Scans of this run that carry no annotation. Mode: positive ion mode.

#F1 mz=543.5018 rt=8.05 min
335.9772 (999), 291.1188 (712), 310.9560 (437), 335.2433 (336), 310.2520 (300), 308.9765 (218), 312.2057 (196), 334.9267 (188), 473.1990 (147), 312.9908 (134)

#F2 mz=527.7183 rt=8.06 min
457.2482 (999), 295.0084 (617), 293.1052 (555), 511.2387 (460), 293.9525 (442), 509.2343 (393), 510.2153 (378), 313.3025 (372), 317.0843 (371), 483.2924 (341)

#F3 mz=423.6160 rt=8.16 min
405.1991 (999), 295.1432 (939), 369.1456 (713), 351.0372 (700), 223.0487 (426), 406.2522 (415), 203.1593 (395), 387.0259 (313), 379.1580 (249), 352.2131 (224)

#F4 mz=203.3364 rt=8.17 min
161.1231 (999), 147.1011 (990), 133.1181 (604), 109.1410 (429), 119.1129 (417), 175.0917 (391), 105.1324 (190), 123.1529 (162), 107.1408 (107), 121.0616 (88)

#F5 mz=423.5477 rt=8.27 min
405.2415 (999), 407.2607 (479), 387.2166 (263), 406.2415 (257), 295.1447 (245), 378.3262 (220), 363.2473 (196), 369.1973 (182), 351.1782 (156), 388.2344 (148)

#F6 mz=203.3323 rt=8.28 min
161.0994 (999), 175.0903 (792), 147.0663 (704), 133.0249 (681), 109.1410 (417), 119.1312 (398), 105.0704 (287), 107.0492 (250), 159.1926 (212), 145.0893 (194)

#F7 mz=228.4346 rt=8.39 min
209.1111 (999), 208.1378 (735), 217.9593 (678), 185.8802 (501), 226.0764 (454), 188.9909 (424), 154.9593 (398), 151.0802 (347), 191.1725 (331), 109.1155 (265)

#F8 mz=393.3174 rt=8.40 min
333.1823 (999), 334.1437 (183), 374.2478 (134), 375.2625 (57), 373.1516 (20)

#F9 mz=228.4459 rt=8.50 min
209.0750 (999), 183.0315 (689), 186.0684 (629), 191.1628 (556), 121.1468 (555), 217.0532 (375), 210.1272 (369), 168.1467 (294), 179.0996 (274), 137.0842 (255)

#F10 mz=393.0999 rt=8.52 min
333.2058 (999), 373.2858 (350), 331.2092 (151), 374.2351 (151), 334.1607 (121), 375.2647 (79), 321.1550 (46), 249.1126 (44), 251.1876 (41), 379.2440 (39)

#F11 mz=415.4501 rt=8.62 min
119.1134 (999), 295.0393 (226), 133.0470 (183), 397.1149 (139), 277.0588 (80), 398.1499 (63), 151.0179 (54), 115.0837 (52), 117.0927 (51), 127.0091 (49)

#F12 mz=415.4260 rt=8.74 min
119.1116 (999), 295.0946 (297), 271.1703 (282), 395.3214 (239), 397.1042 (184), 277.0995 (160), 133.0560 (148), 396.2509 (94), 279.0688 (83), 259.1205 (81)

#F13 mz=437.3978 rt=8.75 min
161.0965 (999), 303.0897 (759), 419.1828 (218), 418.1953 (203), 304.0814 (176), 417.2695 (169), 277.1318 (138), 369.0304 (130), 392.1827 (119), 427.0512 (116)

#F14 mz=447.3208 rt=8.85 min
429.3132 (999), 430.2919 (278), 247.1793 (136), 427.3383 (64), 248.1869 (28), 263.1819 (23), 428.2246 (23)

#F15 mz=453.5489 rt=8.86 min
435.2605 (999), 436.1661 (714), 434.2723 (559), 408.0663 (450), 348.1060 (431), 229.1160 (430), 175.1228 (373), 434.9856 (329), 437.3357 (284), 393.1824 (255)

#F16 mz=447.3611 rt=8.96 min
429.3073 (999), 247.1440 (297), 430.2795 (261), 428.3237 (214), 427.2651 (126), 410.2569 (117), 412.2656 (107), 248.2364 (88), 346.0540 (67), 411.2231 (57)

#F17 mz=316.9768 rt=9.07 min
297.2263 (999), 272.2526 (728), 271.1607 (658), 282.3428 (472), 299.1518 (458), 120.1600 (376), 300.2098 (348), 188.2092 (319), 273.2176 (278), 223.1155 (262)

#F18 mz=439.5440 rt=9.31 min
161.0833 (999), 421.2812 (264), 279.2338 (184), 423.2266 (175), 245.1936 (165), 378.1595 (141), 422.2449 (125), 162.0783 (123), 393.1213 (117), 420.2437 (93)

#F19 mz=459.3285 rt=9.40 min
399.2335 (999), 441.2794 (513), 261.1982 (324), 400.2248 (223), 233.0420 (193), 442.2685 (138), 389.1601 (137), 439.2794 (93), 331.2774 (90), 440.3247 (88)

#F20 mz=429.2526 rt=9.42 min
401.2547 (999), 411.2926 (813), 409.2755 (521), 402.2840 (382), 245.2320 (285), 412.2384 (284), 410.3145 (274), 247.2082 (261), 383.2650 (252), 272.1801 (210)

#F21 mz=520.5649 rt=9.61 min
184.0469 (999), 502.2818 (836), 503.2580 (221), 504.3319 (32), 442.3526 (22)

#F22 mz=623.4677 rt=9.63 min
423.1837 (999), 569.2191 (831), 551.2043 (784), 369.1044 (467), 495.1633 (397), 477.2105 (376), 570.2267 (277), 552.0999 (175), 441.1308 (171), 424.1426 (169)

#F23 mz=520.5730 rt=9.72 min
502.2738 (999), 184.0841 (386), 503.3667 (259), 431.2698 (101), 432.2759 (55), 365.1080 (49), 504.1922 (41), 315.1292 (37), 415.2354 (37), 459.2946 (20)

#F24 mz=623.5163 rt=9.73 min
423.2169 (999), 551.1787 (919), 605.2407 (839), 569.1944 (575), 604.1027 (430), 606.2993 (419), 369.1169 (410), 607.2756 (365), 477.1788 (353), 604.3911 (318)

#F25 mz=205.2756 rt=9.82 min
149.1140 (999), 135.1492 (389), 121.1407 (298), 163.1156 (137), 123.1392 (114), 177.1127 (42), 150.1024 (20)

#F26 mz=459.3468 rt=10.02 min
261.1772 (999), 442.3039 (366), 441.3377 (309), 262.1950 (136), 233.2318 (127), 440.2666 (91), 401.2527 (75), 425.3025 (65), 329.2753 (62), 305.1389 (60)

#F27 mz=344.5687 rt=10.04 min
300.3368 (999), 120.1159 (893), 102.0909 (488), 301.3455 (210), 327.1695 (125), 325.1967 (103), 284.1191 (78), 326.2764 (77), 118.0236 (73), 299.2089 (72)

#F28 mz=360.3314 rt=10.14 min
342.1661 (999), 332.2179 (291), 175.1343 (280), 343.1887 (250), 177.1930 (99), 333.1674 (80), 203.1222 (66), 186.0475 (59), 205.1385 (35), 176.2064 (34)

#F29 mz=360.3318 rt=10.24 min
342.1896 (999), 332.1987 (424), 175.1169 (255), 343.2167 (153), 177.1649 (132), 333.2139 (71), 205.1450 (50), 276.1652 (43), 186.0974 (40), 300.1089 (35)

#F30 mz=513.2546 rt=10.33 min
387.2574 (999), 469.2768 (502), 388.2316 (239), 378.3524 (178), 440.2846 (124), 351.0224 (110), 470.2558 (102), 495.2950 (75), 400.1779 (57), 496.3045 (52)

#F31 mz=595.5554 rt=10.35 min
537.3015 (999), 577.2484 (503), 169.0968 (427), 317.2014 (396), 576.3867 (376), 538.2886 (339), 579.2923 (199), 578.3539 (198), 578.0836 (158), 539.2440 (144)

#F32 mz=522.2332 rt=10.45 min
504.3320 (999), 505.3173 (300), 184.0392 (219), 433.2797 (46), 506.3023 (31), 185.0930 (30), 316.0715 (21)

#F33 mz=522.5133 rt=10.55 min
504.3354 (999), 505.3118 (486), 184.0337 (426), 506.3201 (202), 503.3203 (120), 305.1520 (100), 487.1979 (75), 442.2468 (73), 377.1698 (58), 475.2304 (58)

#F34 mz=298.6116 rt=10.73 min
279.1724 (999), 280.2392 (108), 243.0751 (82), 181.0218 (78), 261.2159 (70), 243.2321 (65), 172.8338 (45), 270.2094 (44), 125.1548 (44), 171.1467 (36)

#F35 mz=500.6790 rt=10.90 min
482.3932 (999), 483.3426 (313), 485.2912 (150), 236.1281 (83), 484.3522 (78), 359.2032 (73), 419.2477 (40), 481.4461 (26)

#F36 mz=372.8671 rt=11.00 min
354.2679 (999), 353.2407 (585), 120.0915 (565), 328.3577 (563), 268.2547 (177), 358.2099 (107), 335.2831 (81), 355.0920 (72), 355.2913 (71), 352.7094 (70)

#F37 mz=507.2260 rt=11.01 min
349.1314 (999), 381.1247 (760), 299.1241 (461), 421.1871 (289), 429.3155 (268), 487.2626 (217), 382.2439 (167), 243.0713 (130), 445.2221 (129), 351.1830 (127)

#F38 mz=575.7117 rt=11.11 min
455.3310 (999), 495.3435 (533), 456.2804 (203), 496.2676 (123), 457.3873 (76), 456.4206 (64), 557.1694 (53), 556.4476 (35), 411.3786 (28), 471.2346 (27)

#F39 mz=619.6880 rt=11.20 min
499.3232 (999), 500.3145 (261), 539.3307 (155), 501.3102 (48), 561.3449 (41), 515.4158 (34), 540.3697 (33), 562.3483 (33), 239.0202 (22)

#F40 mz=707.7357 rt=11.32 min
587.3763 (999), 588.3401 (292), 589.3271 (67), 627.4561 (34), 543.3267 (33), 688.2428 (32)

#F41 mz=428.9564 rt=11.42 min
311.3039 (999), 409.2749 (679), 410.2396 (277), 303.1851 (199), 391.2836 (190), 411.3026 (174), 301.1927 (145), 285.1541 (135), 324.3540 (93), 392.3649 (91)

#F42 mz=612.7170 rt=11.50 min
500.3622 (999), 482.3596 (345), 501.3663 (290), 483.3661 (165), 415.2188 (69), 484.3067 (32), 594.3507 (30), 533.2816 (25), 595.4168 (24), 502.3664 (21)

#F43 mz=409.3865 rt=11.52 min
391.2769 (999), 373.2596 (329), 392.2494 (284), 303.1640 (173), 231.1221 (165), 321.2004 (165), 281.2346 (134), 339.2425 (120), 381.1958 (110), 177.2036 (109)

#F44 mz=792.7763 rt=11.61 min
631.2424 (999), 559.1705 (625), 531.2379 (621), 384.1612 (488), 645.2563 (431), 370.1479 (320), 532.2055 (268), 632.2534 (209), 560.1716 (188), 545.2194 (176)

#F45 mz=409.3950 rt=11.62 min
391.2744 (999), 339.2104 (468), 334.1461 (360), 335.1483 (266), 392.2820 (221), 363.2649 (201), 378.1701 (184), 283.1696 (152), 373.2745 (142), 293.1982 (127)

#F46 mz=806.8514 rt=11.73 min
645.2761 (999), 384.1822 (895), 545.2114 (396), 646.2286 (306), 385.1396 (243), 546.2037 (130), 266.1392 (111), 402.1789 (81), 647.1967 (42), 284.0857 (40)

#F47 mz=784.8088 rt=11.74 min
262.1306 (999), 244.0850 (632), 523.1836 (440), 362.2053 (220), 234.1133 (205), 756.4189 (162), 263.1152 (156), 541.1862 (138), 623.2234 (130), 245.0948 (113)

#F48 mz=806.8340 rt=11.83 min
645.2529 (999), 384.1805 (798), 646.2487 (326), 545.2263 (323), 385.1724 (167), 546.2235 (131), 266.1035 (122), 402.1915 (61), 647.2010 (60), 284.1304 (55)

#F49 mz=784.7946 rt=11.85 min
262.1097 (999), 244.0930 (453), 523.1954 (232), 541.2101 (119), 245.1091 (118), 524.2112 (117), 623.2651 (109), 234.1663 (104), 756.4020 (99), 757.3327 (92)

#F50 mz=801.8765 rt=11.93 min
784.3579 (999), 785.3043 (486), 541.2119 (22)

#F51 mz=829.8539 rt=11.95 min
784.3467 (999), 785.3450 (311), 262.1209 (227), 244.1244 (208), 541.2070 (160), 824.2711 (65), 542.2680 (59), 823.3218 (49), 263.1152 (40), 523.2388 (37)

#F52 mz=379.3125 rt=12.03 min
253.1541 (999), 309.1997 (964), 295.2039 (707), 145.1314 (553), 199.1068 (365), 159.1101 (287), 185.1132 (280), 239.1605 (255), 213.1656 (217), 255.1957 (214)

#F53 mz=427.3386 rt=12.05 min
409.2802 (999), 410.2675 (340), 381.2986 (270), 391.2705 (260), 285.1741 (258), 283.1729 (162), 311.1923 (124), 267.1372 (123), 339.1808 (86), 392.2579 (68)

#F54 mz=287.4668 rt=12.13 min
269.2060 (999), 175.1065 (627), 161.1194 (283), 203.1188 (258), 270.1829 (245), 189.1458 (193), 123.1160 (181), 163.1009 (166), 213.1741 (159), 135.1045 (119)

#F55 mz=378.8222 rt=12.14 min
171.1128 (999), 159.1172 (941), 157.1320 (650), 253.1498 (530), 293.1918 (498), 197.1221 (374), 251.1472 (350), 183.1335 (185), 185.1180 (180), 211.1442 (168)

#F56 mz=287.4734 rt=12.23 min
269.1616 (999), 175.1248 (559), 203.1332 (247), 161.1246 (208), 189.0890 (187), 270.1671 (150), 213.1374 (130), 123.1394 (110), 227.1252 (105), 231.1629 (89)

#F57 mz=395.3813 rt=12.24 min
311.2026 (999), 377.2906 (965), 269.1902 (435), 293.2038 (354), 251.1800 (291), 307.2466 (218), 325.2161 (118), 378.2819 (111), 335.2173 (104), 253.1353 (92)

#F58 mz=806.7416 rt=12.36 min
645.2584 (999), 384.1488 (900), 545.2157 (358), 646.2194 (300), 385.1579 (221), 266.0988 (93), 546.2280 (91), 284.1452 (51), 402.1723 (47), 647.2541 (45)

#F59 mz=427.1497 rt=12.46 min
409.2925 (999), 410.2835 (460), 407.1849 (215), 391.3149 (173), 315.1523 (172), 142.8909 (144), 313.2657 (138), 285.1461 (127), 356.2030 (94), 408.2500 (79)

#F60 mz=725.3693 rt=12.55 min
435.2850 (999), 453.2896 (575), 436.2910 (232), 405.3170 (170), 417.3114 (140), 707.4631 (108), 423.3006 (103), 454.2778 (73), 251.1706 (66), 689.4219 (65)

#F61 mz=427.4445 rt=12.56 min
409.2782 (999), 410.2891 (228), 391.2309 (155), 285.1996 (152), 381.2615 (83), 369.2890 (72), 303.1486 (71), 299.2194 (69), 301.2402 (68), 177.1273 (62)

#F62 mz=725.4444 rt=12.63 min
435.3009 (999), 453.2537 (417), 417.3025 (156), 436.2956 (134), 707.3288 (133), 405.3112 (129), 423.3174 (82), 705.4164 (65), 706.4457 (63), 454.2216 (53)

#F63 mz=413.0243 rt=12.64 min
393.2657 (999), 394.2996 (468), 375.2998 (125), 365.2906 (122), 287.1641 (118), 395.2299 (107), 285.2128 (89), 341.2814 (83), 251.1956 (81), 327.2038 (76)

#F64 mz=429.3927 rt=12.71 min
411.3119 (999), 287.1708 (484), 383.2932 (458), 393.2980 (249), 412.2721 (230), 285.1746 (199), 241.1910 (155), 365.2789 (103), 384.2817 (99), 305.1245 (97)

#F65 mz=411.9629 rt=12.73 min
393.2772 (999), 394.3055 (310), 365.3077 (173), 285.2393 (123), 375.3050 (107), 395.2488 (98), 269.1135 (78), 383.2880 (71), 392.2981 (68), 267.0905 (66)

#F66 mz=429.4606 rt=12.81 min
411.2825 (999), 410.2693 (818), 287.1699 (294), 383.3203 (229), 393.3186 (227), 311.2733 (129), 285.1992 (104), 412.3253 (84), 305.1617 (76), 409.3293 (58)

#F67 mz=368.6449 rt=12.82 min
324.3296 (999), 349.3663 (974), 279.3033 (546), 360.7094 (520), 358.2405 (479), 350.3419 (447), 348.3663 (416), 133.1725 (403), 274.2405 (386), 366.2723 (352)

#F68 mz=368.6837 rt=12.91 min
324.3376 (999), 350.3055 (450), 229.0774 (343), 175.1690 (317), 221.9279 (311), 241.0397 (310), 349.3030 (294), 311.1778 (291), 326.0775 (271), 326.9766 (263)

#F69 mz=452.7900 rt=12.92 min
312.3476 (999), 313.3654 (199), 435.2793 (89), 172.2032 (51), 413.2396 (40), 187.1009 (39), 411.1527 (31), 433.3068 (29), 407.1755 (28), 311.3107 (26)

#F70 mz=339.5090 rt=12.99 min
321.2883 (999), 303.3000 (352), 322.2778 (193), 255.2153 (97), 227.1585 (96), 213.1525 (85), 304.2612 (80), 241.1597 (71), 269.1956 (64), 171.1456 (64)

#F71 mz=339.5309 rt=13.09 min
321.2840 (999), 303.2396 (338), 241.2307 (104), 199.1755 (92), 255.1785 (80), 181.1427 (66), 227.0706 (60), 140.9758 (59), 223.1949 (53), 149.1760 (53)

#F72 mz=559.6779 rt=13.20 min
439.3396 (999), 479.3371 (254), 440.3035 (245), 480.3781 (71), 441.3547 (42), 239.0326 (31), 455.2766 (31), 391.3820 (27)

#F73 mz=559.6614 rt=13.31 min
439.3324 (999), 479.3369 (212), 440.3530 (198), 480.3164 (63), 455.3231 (46), 395.2175 (29), 239.0492 (24), 441.3777 (24), 531.4299 (21)

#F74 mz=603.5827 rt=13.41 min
483.3246 (999), 484.3500 (296), 523.3629 (221), 524.3565 (62), 499.4336 (32), 439.3911 (31), 485.3359 (29), 265.0469 (22), 239.0188 (21)

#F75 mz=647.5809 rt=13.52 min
527.3652 (999), 528.3722 (245), 567.3536 (122), 529.3836 (65), 441.2730 (31), 239.0509 (27), 568.3591 (23)

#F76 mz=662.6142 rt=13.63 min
380.3310 (999), 381.3764 (308), 643.3942 (74), 527.4600 (57), 551.3251 (56), 543.3811 (55), 378.2600 (48), 437.2043 (47), 544.4435 (47), 336.2413 (31)

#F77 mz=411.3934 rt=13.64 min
285.1427 (999), 393.2642 (959), 269.1473 (821), 353.2146 (681), 267.1014 (502), 191.0203 (468), 287.1759 (383), 121.1367 (326), 173.0934 (326), 135.0772 (297)

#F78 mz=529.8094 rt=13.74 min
485.4132 (999), 471.4283 (620), 441.1713 (569), 493.2322 (509), 456.2843 (403), 510.4047 (401), 520.8342 (369), 511.3228 (334), 305.1468 (327), 471.2370 (323)

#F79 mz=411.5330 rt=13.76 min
393.2605 (999), 353.3229 (552), 269.1737 (446), 354.1682 (402), 392.3619 (344), 341.2099 (340), 285.0877 (314), 283.0859 (300), 395.4132 (283), 287.2144 (259)

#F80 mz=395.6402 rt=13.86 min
311.2149 (999), 377.3061 (912), 293.2224 (395), 269.1873 (342), 378.2853 (237), 251.1801 (209), 307.2026 (199), 312.1939 (185), 325.2225 (160), 283.2747 (125)

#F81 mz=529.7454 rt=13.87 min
485.1982 (999), 411.2467 (413), 483.2351 (383), 510.3802 (309), 493.3035 (236), 511.3374 (233), 360.3863 (188), 412.2343 (177), 441.2715 (168), 449.1687 (164)

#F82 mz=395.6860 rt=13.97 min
377.3188 (999), 311.2203 (920), 269.1651 (392), 293.2313 (317), 378.2514 (267), 251.1548 (258), 307.2719 (214), 312.2258 (199), 325.2021 (172), 271.1964 (144)

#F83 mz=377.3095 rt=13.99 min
251.1269 (999), 293.2178 (483), 157.1458 (407), 171.1052 (280), 225.1975 (266), 249.0790 (264), 252.2034 (216), 319.2337 (207), 159.1110 (194), 197.1071 (189)

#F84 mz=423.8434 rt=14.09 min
297.2038 (999), 405.3070 (921), 311.2547 (718), 309.2292 (658), 325.2157 (298), 406.3593 (298), 298.2027 (257), 310.2726 (185), 312.2281 (168), 407.3246 (167)

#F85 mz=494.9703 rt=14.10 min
298.3167 (999), 242.2764 (784), 271.2485 (781), 353.2449 (411), 423.2405 (370), 365.3644 (343), 478.1959 (311), 268.2956 (291), 255.1349 (267), 424.2195 (247)

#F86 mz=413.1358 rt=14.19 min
301.1234 (999), 393.3350 (272), 302.1141 (211), 170.9935 (135), 188.9275 (109), 395.2700 (65), 190.0606 (63), 396.4084 (56), 394.2325 (50), 396.1971 (49)

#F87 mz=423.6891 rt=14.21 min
405.3129 (999), 297.1601 (872), 311.2021 (659), 309.2377 (538), 382.2504 (483), 406.2668 (273), 325.2433 (249), 400.0884 (228), 402.4713 (162), 404.1257 (159)

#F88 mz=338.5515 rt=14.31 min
321.3189 (999), 303.3094 (978), 322.3104 (247), 304.3002 (229), 135.1363 (136), 149.1357 (111), 163.1852 (90), 177.1488 (78), 123.1464 (72), 111.1346 (71)

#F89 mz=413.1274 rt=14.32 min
393.2875 (999), 301.1518 (538), 394.2727 (344), 189.0605 (212), 395.2578 (191), 285.1547 (157), 170.9789 (152), 269.1263 (146), 353.2515 (123), 287.1398 (106)

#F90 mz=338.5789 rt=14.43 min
303.2825 (999), 321.2558 (979), 135.1705 (133), 322.2666 (132), 125.0940 (132), 304.3677 (130), 177.1308 (126), 149.1110 (115), 205.1778 (84), 111.0836 (81)

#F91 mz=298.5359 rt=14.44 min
263.1470 (999), 238.8971 (785), 282.0218 (770), 109.0531 (723), 162.9905 (529), 278.1783 (528), 187.1778 (514), 252.7747 (498), 279.9486 (486), 268.2177 (467)

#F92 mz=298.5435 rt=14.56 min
265.2485 (999), 247.2405 (961), 254.2198 (804), 210.0845 (757), 125.1486 (643), 257.1156 (582), 279.0947 (577), 133.0831 (569), 169.1141 (561), 222.9828 (511)

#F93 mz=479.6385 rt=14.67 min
197.0656 (999), 197.9635 (108), 461.4198 (107), 437.1721 (100), 205.1369 (78), 436.3469 (77), 420.0992 (68), 444.2410 (68), 418.2094 (66), 435.1833 (65)

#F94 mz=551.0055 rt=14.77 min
298.3362 (999), 535.3221 (919), 299.3381 (197), 534.9211 (93), 296.3141 (88), 283.0637 (82), 491.4261 (79), 341.0886 (74), 433.1968 (61), 465.2134 (59)

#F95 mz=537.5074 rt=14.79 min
255.0994 (999), 491.3700 (202), 256.0889 (111), 197.0787 (104), 213.1283 (83), 492.3404 (60), 433.2649 (48), 490.1766 (23), 475.2093 (23), 493.0703 (21)

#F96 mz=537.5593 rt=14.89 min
255.1168 (999), 256.1233 (186), 197.0775 (164), 491.3303 (106), 213.1290 (96), 253.1529 (45), 451.5147 (21), 391.2213 (20)

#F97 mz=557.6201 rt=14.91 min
539.3291 (999), 371.1422 (979), 497.2315 (891), 372.2586 (695), 538.3823 (587), 431.2556 (520), 540.2862 (518), 555.2380 (490), 521.4460 (301), 301.2926 (294)

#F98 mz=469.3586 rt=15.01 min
467.2611 (999), 451.2398 (807), 339.1589 (643), 452.2346 (578), 283.1841 (566), 427.2746 (435), 425.2529 (423), 337.1650 (366), 328.1384 (348), 412.7102 (324)

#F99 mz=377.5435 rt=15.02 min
159.1017 (999), 171.1082 (834), 157.1153 (633), 197.1214 (485), 253.1853 (413), 251.1523 (245), 211.1320 (177), 293.1692 (173), 185.1113 (145), 142.1150 (131)

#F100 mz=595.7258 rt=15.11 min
313.1613 (999), 255.1250 (253), 271.1639 (184), 314.1607 (135), 256.1565 (51), 213.0428 (50), 537.3956 (22), 272.0981 (21)

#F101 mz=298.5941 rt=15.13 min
256.2460 (999), 161.0844 (774), 184.8968 (599), 282.0542 (455), 254.1154 (382), 268.2405 (333), 282.3110 (313), 251.2040 (297), 270.9594 (293), 281.1011 (285)

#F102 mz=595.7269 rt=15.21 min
313.1508 (999), 255.0993 (342), 271.1596 (221), 314.1878 (117), 256.1401 (58), 273.1730 (26), 315.1514 (26), 213.0363 (21)

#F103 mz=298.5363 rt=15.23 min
133.0531 (999), 256.2520 (915), 226.2716 (828), 282.2596 (804), 180.0686 (786), 197.0532 (764), 280.2015 (658), 145.1467 (452), 213.1151 (354), 253.2973 (340)

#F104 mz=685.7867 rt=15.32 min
683.3809 (999), 660.9161 (531), 640.2779 (448), 668.5221 (411), 555.4606 (324), 515.2839 (312), 653.3347 (292), 603.3346 (276), 669.3972 (264), 647.3344 (250)

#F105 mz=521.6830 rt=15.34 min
461.3689 (999), 239.0618 (426), 462.3587 (368), 463.2971 (213), 305.3055 (151), 270.2157 (128), 266.2382 (118), 503.2054 (117), 298.3496 (112), 505.2722 (106)

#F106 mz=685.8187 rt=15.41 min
641.4600 (999), 640.2782 (986), 517.1787 (907), 515.2418 (843), 199.9596 (842), 669.4281 (821), 495.4280 (673), 427.2717 (614), 265.3032 (535), 552.4908 (516)

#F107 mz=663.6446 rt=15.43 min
607.3398 (999), 551.2844 (755), 552.2893 (370), 495.2571 (294), 608.3161 (279), 496.2734 (145), 609.2904 (47), 497.1850 (44), 489.3842 (39), 553.2291 (24)

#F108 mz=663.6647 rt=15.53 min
607.3586 (999), 551.2957 (762), 552.2681 (315), 495.2461 (291), 608.2988 (240), 496.2875 (145), 549.2444 (61), 336.1471 (46), 553.3059 (44), 607.9328 (36)

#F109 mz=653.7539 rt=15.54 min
371.1906 (999), 313.1693 (294), 329.1575 (209), 372.2057 (161), 271.1435 (101), 314.2298 (65), 330.1237 (36), 255.1511 (21)

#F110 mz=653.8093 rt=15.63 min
371.2427 (999), 313.1636 (308), 329.2089 (208), 372.2133 (186), 314.1977 (73), 271.1476 (63), 330.1564 (49), 317.1982 (40), 373.2166 (33)

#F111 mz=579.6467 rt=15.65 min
519.3699 (999), 297.1309 (465), 520.3148 (345), 461.3530 (152), 521.3771 (122), 237.1231 (114), 462.3665 (92), 239.1558 (73), 561.1831 (68), 562.2030 (60)

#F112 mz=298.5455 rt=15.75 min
236.2405 (999), 254.2723 (931), 280.1002 (807), 281.0360 (701), 256.2320 (521), 257.0848 (455), 184.0533 (454), 269.0528 (424), 240.0218 (420), 169.0843 (320)

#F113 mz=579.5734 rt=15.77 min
519.4222 (999), 575.3729 (803), 297.1989 (496), 577.4049 (362), 520.4178 (283), 547.3849 (259), 405.2176 (229), 533.2251 (188), 545.4556 (163), 461.4194 (144)

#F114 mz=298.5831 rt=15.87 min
159.9904 (999), 135.0220 (526), 119.1154 (448), 173.0847 (422), 252.7411 (383), 282.0529 (381), 281.2091 (377), 195.0218 (370), 187.0495 (354), 125.1466 (318)

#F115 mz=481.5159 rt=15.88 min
355.2007 (999), 356.1976 (207), 325.1631 (183), 326.2638 (31), 453.2544 (29), 357.1525 (21)

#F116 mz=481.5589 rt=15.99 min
355.1934 (999), 325.2011 (225), 356.1531 (185), 453.2492 (71), 465.3852 (60), 283.1121 (56), 326.1843 (40), 341.2208 (32), 239.0931 (30), 435.2370 (29)

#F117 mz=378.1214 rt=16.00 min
171.0872 (999), 159.1486 (982), 253.1462 (871), 251.1344 (624), 293.1170 (457), 309.2177 (425), 157.1225 (397), 199.1194 (298), 295.2778 (290), 211.1293 (289)

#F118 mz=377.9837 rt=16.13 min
293.2510 (999), 251.1555 (473), 171.0932 (396), 159.1137 (326), 253.1703 (301), 195.0864 (268), 197.1426 (268), 211.1294 (267), 157.1187 (244), 252.1360 (215)

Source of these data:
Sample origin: Fungi
MS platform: amaZon X
Preparation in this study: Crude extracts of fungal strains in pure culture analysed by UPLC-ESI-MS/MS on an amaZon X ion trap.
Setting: root endosphere isolate
Method: UPLC-ESI-MS/MS, amaZon X
Material: crude extract of pure fungal culture
Title: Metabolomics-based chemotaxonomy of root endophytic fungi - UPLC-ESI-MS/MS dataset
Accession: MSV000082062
